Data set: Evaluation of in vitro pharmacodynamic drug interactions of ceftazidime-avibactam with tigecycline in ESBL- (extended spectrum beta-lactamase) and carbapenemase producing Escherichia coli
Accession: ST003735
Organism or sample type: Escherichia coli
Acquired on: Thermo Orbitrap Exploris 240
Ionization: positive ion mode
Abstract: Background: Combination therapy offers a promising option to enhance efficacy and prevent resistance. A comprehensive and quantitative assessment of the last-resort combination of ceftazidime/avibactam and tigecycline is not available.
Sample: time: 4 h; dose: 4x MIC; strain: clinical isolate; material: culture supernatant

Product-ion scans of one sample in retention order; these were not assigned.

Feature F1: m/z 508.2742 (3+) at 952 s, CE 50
strong (>30%): 228.4036 228.4348 612.3322 626.3298 1406.2620
medium (5-30%): 340.6221 415.5540

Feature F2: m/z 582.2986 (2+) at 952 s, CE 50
strong (>30%): 175.1189 197.1033 202.8605 228.4024 228.4327 582.3025 950.4824
medium (5-30%): 139.6241 332.5624 659.0209

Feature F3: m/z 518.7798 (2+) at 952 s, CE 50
strong (>30%): 129.1020 228.4018 228.4332 257.9766 261.8513 263.9832 344.1809 552.2858

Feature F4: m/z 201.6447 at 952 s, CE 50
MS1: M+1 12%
strong (>30%): 56.0591 70.0651 72.0806 84.0808 108.0880
medium (5-30%): 61.9617 200.1177

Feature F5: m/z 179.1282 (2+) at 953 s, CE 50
strong (>30%): 84.0806
medium (5-30%): 72.0806 129.1023 130.0859 147.1129 228.4109

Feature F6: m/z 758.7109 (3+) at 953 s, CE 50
strong (>30%): 228.4178
medium (5-30%): 228.3665 1156.7242 1398.7648

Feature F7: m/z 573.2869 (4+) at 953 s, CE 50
strong (>30%): 228.4096
medium (5-30%): 228.4404 408.7242 557.2927 603.9680 866.4616

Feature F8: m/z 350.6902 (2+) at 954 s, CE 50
strong (>30%): 84.0810 228.4123 329.1558
medium (5-30%): 94.0671 116.7953 227.3836

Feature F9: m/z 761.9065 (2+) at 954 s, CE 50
strong (>30%): 228.4181
medium (5-30%): 158.9255 228.3545 228.4803 299.3126 578.2149 761.9020

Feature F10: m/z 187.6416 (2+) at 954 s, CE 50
strong (>30%): 72.0808 86.0961 228.4070
medium (5-30%): 60.6755 62.1938 84.0807 120.0802 143.9340 280.3474 364.5765

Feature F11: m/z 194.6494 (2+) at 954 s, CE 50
strong (>30%): 84.0805 228.4171
medium (5-30%): 70.0651 73.2725 82.7947 101.1036 107.1377 158.6113

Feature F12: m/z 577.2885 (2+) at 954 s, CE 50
strong (>30%): 228.4009 228.4338 577.2936
medium (5-30%): 143.0805 362.8504 435.6788 615.4355 663.6143 803.6352 1014.9091

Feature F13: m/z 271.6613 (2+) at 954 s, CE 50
strong (>30%): 70.0651
medium (5-30%): 97.3830 112.0867 150.2420 158.0932 228.4100 232.1411 306.4744 333.5051 371.2180

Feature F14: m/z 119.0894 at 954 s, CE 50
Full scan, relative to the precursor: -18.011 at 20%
strong (>30%): 45.8950 69.2754 72.0811 73.0843 93.8321 101.7218

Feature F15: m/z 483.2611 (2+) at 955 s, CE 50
strong (>30%): 228.4058 481.2558
medium (5-30%): 114.2393 123.7054 124.4684 129.6768 403.7161 474.1013

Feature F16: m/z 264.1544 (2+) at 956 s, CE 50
strong (>30%): 70.0650 84.0443 84.0806 86.0963 110.0707
medium (5-30%): 85.0842 130.0497 228.4072 231.1236 249.1352

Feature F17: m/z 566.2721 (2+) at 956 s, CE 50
strong (>30%): 129.1025 228.4178
medium (5-30%): 126.6297 138.0452 141.0767 189.9408 757.0651

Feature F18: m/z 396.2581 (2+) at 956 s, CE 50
strong (>30%): 228.4156 268.1637 396.2574
medium (5-30%): 84.0807 117.7889 151.0842 169.0942 228.4714 308.3031 543.5715

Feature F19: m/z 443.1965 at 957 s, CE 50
strong (>30%): 84.0805 108.1207 111.0766 161.9132 197.9413

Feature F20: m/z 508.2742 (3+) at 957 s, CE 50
strong (>30%): 228.4077
medium (5-30%): 155.2039 155.8261 184.7972 228.4389 1468.9818

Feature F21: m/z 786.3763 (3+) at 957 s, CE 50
strong (>30%): 228.4092
medium (5-30%): 176.8976 200.0943 221.0879 498.8852 537.4616 811.0453 1530.4441

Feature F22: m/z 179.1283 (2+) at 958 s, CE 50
strong (>30%): 84.0807
medium (5-30%): 72.0807 129.1021 130.0862 147.1128

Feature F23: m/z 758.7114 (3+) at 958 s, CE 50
strong (>30%): 169.6712 228.4118 228.4364 640.6571 824.4882 1534.7947 1924.1140

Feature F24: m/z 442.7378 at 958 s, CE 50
strong (>30%): 70.0655 84.0807 110.0717 134.0550 156.0768

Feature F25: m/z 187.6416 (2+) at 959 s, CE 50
strong (>30%): 84.0807
medium (5-30%): 72.0807 129.1022 130.0861 147.1128 228.4269
weak (<5%): 56.0494

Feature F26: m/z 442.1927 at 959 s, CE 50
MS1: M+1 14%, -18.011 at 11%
strong (>30%): 58.0649 62.0266 70.0650 84.0807 110.0713 110.0967 156.0772
medium (5-30%): 56.0496 71.9660

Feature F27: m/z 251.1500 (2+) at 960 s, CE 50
strong (>30%): 84.0807 110.0712 228.4174 251.1498
medium (5-30%): 84.0445 86.0965 129.1022 166.0615 178.1340 223.1564

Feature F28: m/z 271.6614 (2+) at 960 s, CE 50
strong (>30%): 70.0651 228.4061
medium (5-30%): 74.6036 81.3770 114.3905 228.4369 398.0483 418.0916

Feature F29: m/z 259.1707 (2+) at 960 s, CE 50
strong (>30%): 84.0806
medium (5-30%): 84.0443 85.0840 86.0963 129.1021 130.0502 228.4179
weak (<5%): 69.0698 102.0550

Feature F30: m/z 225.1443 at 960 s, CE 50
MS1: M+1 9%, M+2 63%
strong (>30%): 56.0496 58.0651 84.0445 86.0966 98.0600 104.0706 122.0814 168.0689
